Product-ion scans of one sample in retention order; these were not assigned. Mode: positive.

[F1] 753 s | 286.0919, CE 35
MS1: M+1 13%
# mass/charge, rel_int
97.1029, 1.6
109.0745, 4.6
124.0449, 100.0
127.0866, 5.3
152.0775, 1.8
232.0886, 1.6
250.0541, 66.3
268.0825, 49.2

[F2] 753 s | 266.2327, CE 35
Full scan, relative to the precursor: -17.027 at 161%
# mass/charge, rel_int
129.0800, 2.4
166.1354, 3.8
167.0601, 5.0
169.1685, 3.1
174.1105, 5.3
174.9545, 10.5
185.1903, 2.3
195.1606, 2.3
202.0446, 59.8
206.1476, 2.5
222.1709, 7.8
223.0430, 2.8
225.1527, 2.4
230.1326, 5.0
237.9793, 100.0
239.0047, 4.9
248.1317, 32.0
249.1020, 6.8
251.1579, 8.2
256.8632, 17.2
257.7330, 16.1
259.7907, 4.6

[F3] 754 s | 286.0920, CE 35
# mass/charge, rel_int
97.0998, 1.2
106.1371, 5.6
109.1063, 4.1
124.0055, 100.0
127.1368, 4.2
232.2495, 1.8
250.0309, 73.3
268.1045, 46.6

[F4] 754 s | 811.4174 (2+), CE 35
# mass/charge, rel_int
666.1978, 11.5
666.8764, 6.4
680.2413, 54.9
680.9580, 14.7
722.4966, 4.2
723.0986, 8.7
727.7419, 3.4
728.4607, 2.7
736.7814, 100.0
737.4855, 34.0
788.5123, 25.5
793.3007, 4.2
793.9751, 6.8
802.1636, 3.7
994.6080, 2.8
1065.4641, 3.5
1066.5027, 8.1
1164.4844, 9.0
1165.5853, 19.5
1166.5022, 5.0
1221.4993, 3.8
1222.5786, 8.1

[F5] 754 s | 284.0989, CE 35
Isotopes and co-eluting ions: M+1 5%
# mass/charge, rel_int
152.0307, 100.0
265.3090, 1.1
266.1899, 1.6

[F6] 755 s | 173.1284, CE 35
# mass/charge, rel_int
83.1039, 1.7
99.1049, 2.3
117.0275, 6.9
123.0640, 2.5
127.1229, 16.3
128.1564, 3.9
129.1293, 6.8
132.0853, 100.0
137.0369, 3.7
141.0704, 4.4
143.1031, 7.4
144.9397, 29.3
150.1532, 4.2
150.8236, 1.6
153.1426, 1.1
155.1420, 59.0
156.1305, 16.2
158.1874, 1.9

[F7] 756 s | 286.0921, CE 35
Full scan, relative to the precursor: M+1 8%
# mass/charge, rel_int
97.1106, 1.7
109.0973, 6.0
124.0430, 100.0
127.1255, 4.7
196.1574, 1.1
250.1400, 70.2
268.0806, 51.5

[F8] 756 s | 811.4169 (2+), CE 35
# mass/charge, rel_int
308.2336, 3.6
666.2394, 10.6
667.0970, 4.7
680.2219, 46.3
680.8707, 8.9
681.4883, 3.0
722.7822, 11.2
723.5191, 5.0
728.0263, 5.7
736.4969, 25.0
737.1719, 100.0
788.5155, 23.7
793.6632, 7.1
802.0671, 2.9
994.3907, 3.4
995.5464, 4.4
1065.3193, 4.4
1066.4396, 7.4
1164.5315, 6.9
1165.5331, 17.4
1166.5154, 5.6
1222.5920, 7.9

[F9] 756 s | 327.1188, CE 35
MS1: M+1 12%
# mass/charge, rel_int
121.1644, 6.4
138.1008, 17.5
175.0641, 23.0
214.9142, 7.6
228.2530, 3.2
233.1809, 5.3
236.7753, 6.8
238.9758, 3.0
246.0798, 8.7
250.9255, 100.0
253.0753, 3.6
269.2311, 3.9
270.2112, 5.7
271.1417, 3.5
271.9823, 3.2
283.1248, 11.5
284.1310, 16.8
290.7781, 4.1
292.1842, 3.5
309.1197, 26.6
310.3246, 13.1
318.3029, 5.7

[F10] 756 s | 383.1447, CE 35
# mass/charge, rel_int
145.1452, 4.3
175.2078, 1.5
203.1727, 12.8
217.2099, 8.1
221.1655, 11.1
227.1722, 6.0
245.1545, 10.5
263.0961, 63.4
299.1202, 2.8
313.9349, 2.0
314.9465, 5.6
329.1566, 3.9
347.1250, 14.6
348.2191, 5.1
365.1026, 100.0

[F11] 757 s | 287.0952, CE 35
# mass/charge, rel_int
97.0768, 1.2
99.0475, 1.2
106.1401, 6.1
109.0567, 4.2
110.1263, 4.3
124.0377, 85.1
125.0441, 70.8
127.0136, 3.6
128.0605, 2.6
196.0475, 1.0
197.0874, 1.4
225.0707, 1.0
233.0740, 2.0
250.3139, 11.4
251.1846, 100.0
268.0862, 8.6
269.0578, 70.9
271.2159, 4.2

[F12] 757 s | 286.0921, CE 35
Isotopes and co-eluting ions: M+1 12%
# mass/charge, rel_int
97.0161, 1.6
99.0432, 1.1
106.0814, 5.2
109.0921, 5.7
124.0457, 100.0
127.1385, 5.7
250.0193, 69.2
268.1078, 48.8

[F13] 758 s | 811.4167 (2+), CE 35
# mass/charge, rel_int
666.2182, 12.1
666.9154, 5.8
671.5551, 2.8
680.2258, 56.1
681.0080, 13.6
722.8604, 14.9
723.5866, 2.6
728.1135, 6.7
736.7734, 100.0
737.4490, 37.1
788.4456, 23.1
793.7339, 11.3
802.0870, 4.9
995.4124, 4.0
1065.4434, 4.4
1066.5616, 8.4
1164.6503, 14.2
1165.5688, 21.5
1166.4878, 6.9
1221.4626, 2.6
1222.4608, 10.4
1223.5879, 3.8

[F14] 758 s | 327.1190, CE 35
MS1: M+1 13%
# mass/charge, rel_int
98.9835, 2.8
174.9317, 23.4
215.1271, 5.3
225.0562, 4.2
233.1005, 5.9
236.1536, 3.6
239.2996, 1.9
250.9825, 100.0
254.0076, 2.5
269.1140, 3.0
270.1883, 4.0
271.1463, 2.2
283.0701, 9.7
284.1238, 5.8
286.1156, 2.3
291.1648, 3.2
304.2518, 3.1
308.9968, 11.6
310.1365, 3.6
311.2513, 2.3
314.6660, 3.0
318.2347, 3.5

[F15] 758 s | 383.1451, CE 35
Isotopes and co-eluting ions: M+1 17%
# mass/charge, rel_int
145.0908, 4.4
203.1828, 10.1
217.1699, 6.3
221.1571, 11.0
227.1121, 5.1
245.1744, 11.7
263.0828, 63.7
299.1245, 2.5
314.1915, 1.5
315.0864, 3.0
329.2340, 4.1
347.1672, 14.8
348.0512, 5.7
365.1571, 100.0

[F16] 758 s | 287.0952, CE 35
# mass/charge, rel_int
106.1456, 4.1
107.1469, 3.4
109.1423, 5.0
110.1271, 4.5
124.0757, 88.2
125.1219, 80.4
127.0524, 3.8
128.1114, 4.9
145.1549, 1.3
171.0176, 1.2
197.1405, 1.3
224.8961, 1.5
232.9756, 1.3
250.0923, 10.6
251.1313, 100.0
268.3237, 9.2
269.1199, 82.2
271.1836, 7.3

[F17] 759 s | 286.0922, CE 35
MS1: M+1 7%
# mass/charge, rel_int
97.0163, 2.0
99.0682, 1.4
106.0986, 5.2
109.0410, 4.4
124.0451, 100.0
196.0799, 1.3
232.0672, 1.7
250.1302, 76.0
268.1155, 51.7

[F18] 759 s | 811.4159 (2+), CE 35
# mass/charge, rel_int
666.2417, 12.5
666.9095, 4.6
680.2445, 53.5
680.9338, 14.7
722.8336, 14.3
723.5165, 5.1
728.1380, 8.0
736.7546, 100.0
737.3962, 31.0
788.2872, 17.6
788.9378, 8.3
793.7260, 6.1
794.3809, 3.9
802.0919, 4.1
995.5668, 3.1
1065.3811, 3.9
1066.4305, 7.3
1164.4938, 10.3
1165.4828, 18.1
1166.4429, 5.3
1221.6963, 3.9
1222.6532, 8.4

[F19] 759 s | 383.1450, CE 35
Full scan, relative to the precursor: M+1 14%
# mass/charge, rel_int
203.1465, 8.4
217.1331, 7.7
221.0508, 11.1
227.1689, 6.3
245.1674, 10.2
263.0971, 65.5
299.2092, 2.2
313.9077, 1.8
315.0827, 5.0
329.2301, 3.6
347.1348, 14.2
348.0450, 6.4
365.1300, 100.0

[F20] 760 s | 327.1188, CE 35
# mass/charge, rel_int
133.0861, 2.0
174.9177, 25.1
208.1616, 2.8
215.1106, 2.8
228.1010, 3.7
229.2823, 5.9
232.8951, 4.2
250.9235, 100.0
265.1518, 3.8
267.1788, 2.8
269.1669, 3.3
270.1614, 3.9
271.2340, 5.5
283.0046, 8.0
284.0800, 13.5
291.2883, 3.7
296.1679, 6.3
304.7098, 2.0
309.2630, 13.4
310.2993, 6.2
318.1530, 10.8
318.8904, 5.9

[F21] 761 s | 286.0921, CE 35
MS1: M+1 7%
# mass/charge, rel_int
97.1321, 2.3
106.1337, 5.4
109.0900, 5.1
124.0652, 100.0
127.0403, 5.0
232.1075, 1.7
250.0327, 69.7
268.0964, 53.9

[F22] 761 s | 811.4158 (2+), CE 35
# mass/charge, rel_int
308.2984, 3.1
666.2008, 10.9
680.2749, 49.1
681.0486, 10.3
722.8333, 12.0
723.5054, 4.1
727.7298, 2.8
728.4854, 4.4
736.7922, 100.0
737.4481, 32.2
788.5231, 22.7
793.5897, 9.9
794.5303, 4.0
802.6099, 2.9
995.4271, 3.3
1065.4913, 3.8
1066.5497, 6.7
1164.4802, 7.7
1165.4978, 18.8
1166.6052, 5.3
1221.8119, 5.5
1222.6733, 6.0

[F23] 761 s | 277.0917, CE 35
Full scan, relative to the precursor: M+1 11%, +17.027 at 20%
# mass/charge, rel_int
95.1078, 3.7
100.0644, 2.3
115.0948, 64.8
136.9847, 5.8
175.1232, 7.1
177.1656, 9.2
187.0786, 32.1
188.1756, 2.3
205.0136, 6.7
207.1540, 2.4
216.0376, 2.8
231.0121, 34.9
232.1411, 3.8
233.0300, 4.6
235.0776, 56.8
246.1985, 3.7
247.1555, 3.2
248.9999, 47.8
259.0574, 100.0
260.0893, 5.1
261.3251, 29.0
267.7512, 11.4

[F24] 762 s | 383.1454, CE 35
# mass/charge, rel_int
175.1932, 1.5
203.1973, 10.6
217.1500, 7.1
221.1665, 10.9
227.1687, 4.7
245.0639, 8.5
263.1228, 65.1
299.0504, 2.5
311.2390, 1.0
313.9928, 5.1
314.9674, 17.0
329.2127, 3.7
347.1245, 12.3
348.2818, 4.8
365.1392, 100.0

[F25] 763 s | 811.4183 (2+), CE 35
# mass/charge, rel_int
666.2336, 14.4
666.9089, 4.9
680.2537, 57.5
680.9342, 17.8
722.7857, 13.5
723.4611, 7.3
728.3541, 5.7
736.7922, 100.0
737.4630, 32.1
788.5361, 23.3
793.6321, 10.8
794.4081, 2.7
802.0422, 4.2
994.4164, 4.9
995.4717, 4.7
1065.4365, 4.3
1066.5161, 8.3
1164.5493, 7.6
1165.5310, 18.4
1166.4790, 6.2
1221.5270, 3.7
1222.4757, 7.0

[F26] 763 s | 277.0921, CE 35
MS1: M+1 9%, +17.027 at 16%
# mass/charge, rel_int
115.0417, 96.4
148.1524, 2.0
162.9901, 3.3
175.1758, 5.3
176.0014, 6.1
177.1870, 9.0
187.2206, 20.3
191.1709, 2.2
205.0456, 4.3
218.9977, 2.0
221.1846, 10.2
230.9309, 28.8
232.1577, 10.7
233.1860, 5.0
235.1959, 56.9
247.0921, 9.2
248.0147, 3.8
249.0677, 36.4
254.1386, 5.0
258.9879, 100.0
261.3044, 13.0
271.0079, 2.4

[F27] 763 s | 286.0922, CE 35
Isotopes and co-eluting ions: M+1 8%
# mass/charge, rel_int
99.1188, 1.2
109.0316, 5.4
124.0070, 100.0
196.0042, 1.1
232.0922, 2.1
250.0344, 79.0
268.1789, 52.8

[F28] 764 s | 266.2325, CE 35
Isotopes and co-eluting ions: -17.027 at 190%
# mass/charge, rel_int
166.0561, 11.3
167.0594, 8.7
174.0465, 4.5
175.1438, 4.1
191.9688, 4.2
193.1947, 3.5
195.0980, 3.2
202.1051, 51.6
203.2174, 4.0
204.2254, 2.1
220.1381, 12.5
221.1496, 3.9
222.1060, 12.9
223.0951, 3.1
234.0464, 3.4
237.9823, 100.0
239.0071, 4.6
248.0462, 42.0
248.9959, 12.6
257.2230, 18.5
258.1605, 3.5
259.7111, 2.7

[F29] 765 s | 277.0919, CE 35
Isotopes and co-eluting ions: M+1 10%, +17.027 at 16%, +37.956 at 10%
# mass/charge, rel_int
115.1347, 100.0
137.1457, 5.8
175.2040, 2.0
177.1214, 9.5
187.1098, 5.8
205.1489, 1.0
221.0189, 3.1
231.0051, 13.6
232.1294, 2.2
233.0777, 1.8
235.0682, 22.7
248.9820, 15.5
259.0688, 45.1
259.9674, 1.3
261.1115, 10.7
267.9486, 2.9
268.7147, 2.4

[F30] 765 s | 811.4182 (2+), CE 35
# mass/charge, rel_int
666.3149, 17.2
680.4380, 58.0
723.0540, 12.9
727.7241, 3.1
728.5712, 4.4
736.7803, 100.0
737.4888, 32.5
788.4454, 22.8
793.6330, 9.7
794.5595, 2.4
802.6497, 2.5
994.5019, 2.3
995.5429, 2.7
1065.3394, 3.8
1066.4312, 6.1
1067.3844, 2.6
1164.5004, 7.8
1165.4939, 17.0
1166.4872, 5.0
1221.4840, 4.3
1222.5699, 8.0
1223.6862, 3.1

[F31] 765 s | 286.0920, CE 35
# mass/charge, rel_int
97.1159, 1.5
99.1215, 1.1
106.0426, 6.7
108.9568, 4.7
124.1172, 100.0
127.1554, 5.3
196.1447, 1.1
232.1828, 1.1
250.0251, 73.5
268.1177, 53.7

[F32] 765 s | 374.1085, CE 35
# mass/charge, rel_int
124.0765, 14.3
180.1550, 15.4
198.1118, 100.0
356.1509, 1.3

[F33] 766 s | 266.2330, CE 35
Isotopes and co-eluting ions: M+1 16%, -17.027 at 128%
# mass/charge, rel_int
166.0827, 17.9
167.1014, 4.8
174.1197, 7.4
182.0966, 3.9
192.2189, 4.2
193.1331, 4.8
194.8626, 4.4
202.0951, 54.6
203.1383, 3.6
219.1440, 2.3
220.1839, 15.3
222.1739, 17.6
222.9829, 8.0
236.0042, 2.3
237.9433, 100.0
238.9398, 7.8
248.0482, 75.7
249.0929, 16.3
250.2402, 2.3
251.0445, 10.3
257.0814, 9.1
257.9808, 7.5

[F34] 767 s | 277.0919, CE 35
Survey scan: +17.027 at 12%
# mass/charge, rel_int
87.0971, 5.0
115.0339, 100.0
137.1259, 5.9
163.2001, 3.4
177.0821, 7.4
187.1906, 17.3
193.1498, 2.7
199.2172, 2.8
205.0433, 4.7
213.0649, 2.4
216.9827, 2.6
221.0589, 5.7
231.0674, 13.4
232.0604, 6.4
232.9198, 5.4
235.2473, 31.6
241.7776, 6.8
249.0734, 22.0
258.9381, 50.7
260.1827, 4.5
261.2312, 8.9
268.2628, 12.6

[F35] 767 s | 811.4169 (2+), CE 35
# mass/charge, rel_int
538.3218, 2.2
666.3286, 11.0
679.9361, 15.7
680.5474, 40.5
681.3959, 3.1
722.8397, 10.1
723.5618, 3.4
728.0873, 5.3
736.9415, 100.0
737.8901, 4.2
788.4849, 20.3
793.6664, 9.4
801.8226, 2.2
995.5441, 3.5
1065.4761, 3.0
1066.4874, 5.8
1164.4702, 7.6
1165.5688, 13.9
1166.5742, 5.3
1221.6372, 3.2
1222.5774, 6.0
1223.6204, 3.0

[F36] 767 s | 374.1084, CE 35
# mass/charge, rel_int
124.0428, 13.0
180.1640, 14.5
198.0928, 100.0
356.1346, 1.7

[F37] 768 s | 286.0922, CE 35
# mass/charge, rel_int
97.0842, 2.5
106.0523, 7.1
109.0675, 6.4
124.0345, 100.0
127.1391, 5.8
232.0492, 2.2
250.0410, 87.0
268.1265, 60.4

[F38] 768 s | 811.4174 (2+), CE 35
# mass/charge, rel_int
665.7477, 3.3
666.3580, 13.0
667.0959, 4.1
680.2160, 46.1
681.1020, 13.3
722.8057, 13.9
723.4509, 8.1
728.1025, 6.5
736.7752, 100.0
737.4677, 32.5
788.5212, 23.7
793.6904, 14.4
794.4343, 4.1
802.0421, 4.8
994.5622, 3.6
995.4011, 4.5
1066.4146, 6.9
1164.4695, 9.9
1165.5505, 19.7
1166.5597, 6.8
1221.5427, 3.6
1222.5247, 6.9

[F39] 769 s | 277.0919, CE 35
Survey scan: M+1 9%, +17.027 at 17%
# mass/charge, rel_int
115.1170, 100.0
123.0788, 2.5
130.1354, 2.3
152.9769, 2.6
165.1530, 3.4
175.0920, 4.8
177.0803, 17.5
178.9488, 3.1
187.2321, 34.2
204.9594, 7.0
221.0974, 6.4
231.1129, 31.9
233.2512, 9.0
242.1279, 17.4
249.0815, 66.7
250.1887, 7.6
257.0704, 2.7
259.2136, 63.4
261.3260, 21.5
263.8745, 5.1
268.1633, 19.9
269.2369, 2.4

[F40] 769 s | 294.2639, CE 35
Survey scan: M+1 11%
# mass/charge, rel_int
173.1096, 2.5
249.0474, 100.0
276.0694, 1.6
277.3255, 1.5
285.2380, 2.5

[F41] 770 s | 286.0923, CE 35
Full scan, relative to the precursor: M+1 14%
# mass/charge, rel_int
97.1331, 2.4
106.0551, 6.1
109.0894, 4.7
124.0464, 100.0
127.1527, 6.3
196.0699, 1.8
232.1558, 1.5
250.0461, 90.0
268.1148, 64.8

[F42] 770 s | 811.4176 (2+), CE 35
# mass/charge, rel_int
666.2637, 10.8
667.0162, 3.8
680.3580, 46.4
722.8311, 10.2
723.4803, 2.7
728.1452, 4.9
736.9099, 100.0
737.8799, 4.1
788.3533, 15.6
789.1064, 5.5
793.5215, 9.4
802.0347, 4.2
994.3950, 2.6
995.4441, 3.0
1065.3707, 3.2
1066.4587, 7.0
1164.4998, 7.0
1165.4695, 13.4
1166.5032, 4.4
1221.5082, 2.5
1222.5557, 7.2
1223.6016, 2.1

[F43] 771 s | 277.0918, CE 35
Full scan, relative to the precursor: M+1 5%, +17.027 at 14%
# mass/charge, rel_int
86.9473, 9.5
136.9944, 19.9
145.1446, 4.0
175.0951, 11.8
177.1649, 41.5
187.0492, 56.0
204.9164, 9.3
219.1163, 7.2
221.1595, 9.3
224.1632, 3.1
231.0428, 59.5
232.1854, 8.4
233.1891, 5.7
235.2291, 81.9
241.2296, 11.6
248.9820, 59.5
250.9406, 4.2
259.1265, 100.0
260.0471, 15.8
261.0872, 4.1
268.0982, 12.4
268.7405, 28.5

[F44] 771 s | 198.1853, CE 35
# mass/charge, rel_int
58.0846, 3.0
77.0261, 2.1
82.0546, 9.3
93.0906, 81.7
99.1107, 4.4
100.1056, 48.8
107.1281, 94.0
121.1120, 81.7
125.0619, 51.5
126.1287, 2.2
135.1314, 16.2
139.1819, 25.9
152.1954, 7.2
156.1886, 40.0
163.1932, 28.5
165.9928, 2.5
168.1037, 7.0
170.0586, 2.9
171.0662, 1.3
180.1830, 100.0
181.1823, 16.4
189.1911, 5.4

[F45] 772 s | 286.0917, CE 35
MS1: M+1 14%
# mass/charge, rel_int
97.0680, 1.8
106.0502, 6.3
109.0336, 5.9
124.0488, 100.0
127.0958, 6.0
153.1150, 1.0
197.1328, 1.0
232.1102, 2.7
250.0356, 86.5
268.1129, 66.2
277.0666, 1.4
277.7489, 5.7

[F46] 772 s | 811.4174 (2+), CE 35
# mass/charge, rel_int
666.1240, 13.0
666.9053, 5.5
680.2310, 48.6
680.9758, 13.9
722.7696, 12.0
723.5271, 5.7
728.1349, 5.3
736.7831, 100.0
737.4528, 34.6
788.3073, 18.3
789.0464, 9.6
793.6385, 11.7
794.5865, 3.6
802.0678, 5.0
995.4871, 4.0
1065.4536, 4.9
1066.4565, 7.6
1164.4736, 9.9
1165.5342, 17.0
1166.4456, 7.9
1221.6907, 4.0
1222.5201, 6.2

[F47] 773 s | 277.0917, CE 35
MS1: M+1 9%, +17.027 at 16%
# mass/charge, rel_int
115.0916, 100.0
137.0462, 2.1
175.1549, 1.3
177.0136, 7.9
187.0774, 20.8
205.1463, 3.6
216.0967, 1.2
219.0021, 1.3
221.1551, 1.6
227.9069, 2.4
231.0608, 14.5
235.2936, 28.9
240.8159, 3.4
242.1192, 3.4
247.7283, 1.4
249.0792, 25.9
259.1726, 22.2
260.1927, 3.2
261.1943, 1.5
268.1269, 3.9
268.7838, 3.4

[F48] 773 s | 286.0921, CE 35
# mass/charge, rel_int
97.0111, 1.6
99.0609, 1.3
106.1330, 5.7
109.0660, 6.0
124.0433, 100.0
127.1665, 6.1
153.1722, 1.9
154.1859, 2.0
196.1099, 1.5
197.1508, 1.3
232.1051, 2.4
250.0556, 89.4
268.0962, 61.1
276.9866, 1.5
277.7244, 2.9

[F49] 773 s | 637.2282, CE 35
# mass/charge, rel_int
204.0562, 1.0
232.1373, 6.9
249.1823, 13.5
267.1204, 58.9
476.0855, 2.0
592.0114, 2.4
601.0797, 17.6
619.1475, 100.0
620.2343, 1.9

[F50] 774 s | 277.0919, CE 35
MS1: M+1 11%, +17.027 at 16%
# mass/charge, rel_int
87.1033, 5.1
115.0082, 100.0
137.0870, 2.6
177.1892, 4.0
187.1167, 4.9
205.0123, 2.0
221.1615, 1.3
230.9129, 4.5
235.2553, 5.4
241.0827, 1.1
241.9261, 1.2
248.9126, 6.4
255.2337, 1.1
259.0198, 5.5
268.2149, 1.7
271.0690, 1.7

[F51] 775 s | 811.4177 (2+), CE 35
# mass/charge, rel_int
666.2268, 10.5
666.9902, 2.9
680.2020, 45.4
680.9965, 18.5
722.7057, 10.8
723.4466, 7.4
728.1914, 5.8
736.8034, 100.0
737.6241, 25.3
788.5428, 22.7
793.6180, 6.4
794.3598, 3.4
802.1092, 3.8
994.4427, 2.2
995.4995, 2.5
1065.5161, 2.9
1066.6134, 7.2
1164.5143, 6.3
1165.5146, 15.0
1166.5094, 3.7
1221.7542, 3.6
1222.4963, 6.5

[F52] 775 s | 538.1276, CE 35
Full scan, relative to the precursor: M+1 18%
# mass/charge, rel_int
231.1208, 6.5
306.0919, 14.7
316.9882, 5.2
334.0248, 100.0
391.1518, 1.5
409.1154, 62.4
463.0076, 1.4
469.0426, 4.8
520.0825, 10.4

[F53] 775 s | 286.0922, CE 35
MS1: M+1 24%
# mass/charge, rel_int
97.0733, 2.0
106.1313, 6.7
109.0730, 5.6
124.0569, 100.0
127.1619, 6.9
154.1766, 2.6
197.1862, 2.1
232.1074, 1.4
250.0687, 87.5
268.0879, 62.2

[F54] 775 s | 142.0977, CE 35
# mass/charge, rel_int
70.0382, 3.9
72.0111, 1.7
82.0247, 3.6
86.0386, 6.3
98.0510, 100.0
100.1176, 23.8
114.0469, 8.0
124.0835, 20.4
124.9868, 2.1
133.1624, 2.5

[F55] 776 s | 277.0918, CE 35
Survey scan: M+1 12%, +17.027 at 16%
# mass/charge, rel_int
115.0389, 100.0
137.0992, 1.7
177.1609, 1.9
187.0605, 1.2
235.2409, 4.4
249.1161, 1.2
259.2336, 3.1

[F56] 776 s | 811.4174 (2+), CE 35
# mass/charge, rel_int
666.2018, 13.5
666.9514, 2.9
680.3063, 62.2
681.0519, 13.8
722.9341, 16.2
728.0925, 6.6
736.5751, 43.6
737.2038, 100.0
788.4688, 23.0
789.5178, 2.5
793.6245, 10.3
794.3690, 2.9
802.1321, 4.8
994.3150, 2.6
995.3924, 3.8
1065.5815, 4.7
1066.5032, 7.5
1164.4832, 7.9
1165.5248, 17.8
1166.6299, 6.4
1221.4890, 2.5
1222.5063, 9.0

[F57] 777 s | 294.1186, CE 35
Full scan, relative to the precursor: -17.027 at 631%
# mass/charge, rel_int
173.1835, 2.1
212.9955, 1.3
218.1089, 1.3
230.9608, 3.1
249.0300, 100.0
270.8779, 1.4
276.1711, 6.0
277.2325, 4.5
278.2750, 1.3
282.1496, 2.2
285.0185, 1.6
286.0034, 3.3
287.9124, 1.4

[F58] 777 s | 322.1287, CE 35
# mass/charge, rel_int
115.1091, 3.9
143.1363, 1.3
160.1170, 100.0
202.1543, 1.0
277.0172, 14.6
304.1389, 5.7
305.2600, 1.9

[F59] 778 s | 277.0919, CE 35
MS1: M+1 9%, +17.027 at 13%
# mass/charge, rel_int
115.0473, 100.0
177.1654, 1.7
235.2706, 1.8
248.9691, 1.3
258.9972, 2.0

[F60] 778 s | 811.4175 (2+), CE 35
# mass/charge, rel_int
666.2267, 13.9
667.0399, 3.9
680.2825, 50.2
681.0381, 11.6
722.9145, 17.7
727.7552, 4.4
728.4745, 5.4
736.7514, 100.0
737.4561, 29.3
788.4224, 23.4
793.6469, 10.8
801.8273, 2.9
994.4534, 2.8
995.4106, 3.8
1065.4688, 3.9
1066.4237, 7.4
1164.4547, 10.0
1165.4652, 16.4
1166.4364, 5.3
1221.6035, 3.3
1222.5737, 7.7
1223.5122, 2.6

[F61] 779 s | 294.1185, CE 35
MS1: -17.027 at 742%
# mass/charge, rel_int
115.1564, 1.0
129.1743, 2.0
173.0922, 2.1
249.0717, 100.0
253.2826, 1.0
267.2339, 1.3
276.1085, 3.5
277.1717, 2.6
278.0066, 2.0
284.7011, 3.1
285.7797, 3.1

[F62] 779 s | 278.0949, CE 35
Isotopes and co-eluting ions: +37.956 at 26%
# mass/charge, rel_int
106.0614, 12.1
115.0932, 100.0
122.1412, 8.4
140.1609, 18.8
157.1913, 5.7
178.1982, 11.6
192.2225, 6.2
218.1692, 8.1
229.0069, 6.2
232.1095, 23.7
235.1034, 14.7
236.2410, 20.7
242.1378, 14.7
245.8270, 6.0
254.9017, 23.1
255.9475, 11.5
260.0620, 98.7
260.7982, 45.3
261.8083, 6.7
266.7405, 18.4
270.0472, 7.1
272.0573, 10.1

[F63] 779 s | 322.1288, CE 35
# mass/charge, rel_int
142.0640, 3.1
143.0774, 1.9
144.1447, 4.0
160.1244, 100.0
234.2551, 1.3
251.2504, 1.5
277.1554, 6.4
304.1412, 5.9
305.1888, 5.2
312.9048, 2.2

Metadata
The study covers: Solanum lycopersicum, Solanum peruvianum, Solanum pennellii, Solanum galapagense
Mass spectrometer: LTQ-FT (Thermo Fisher Scientific)
Sample: organism: Solanum habrochaites; cultivar: LA1777; tissue: fruit
Dataset: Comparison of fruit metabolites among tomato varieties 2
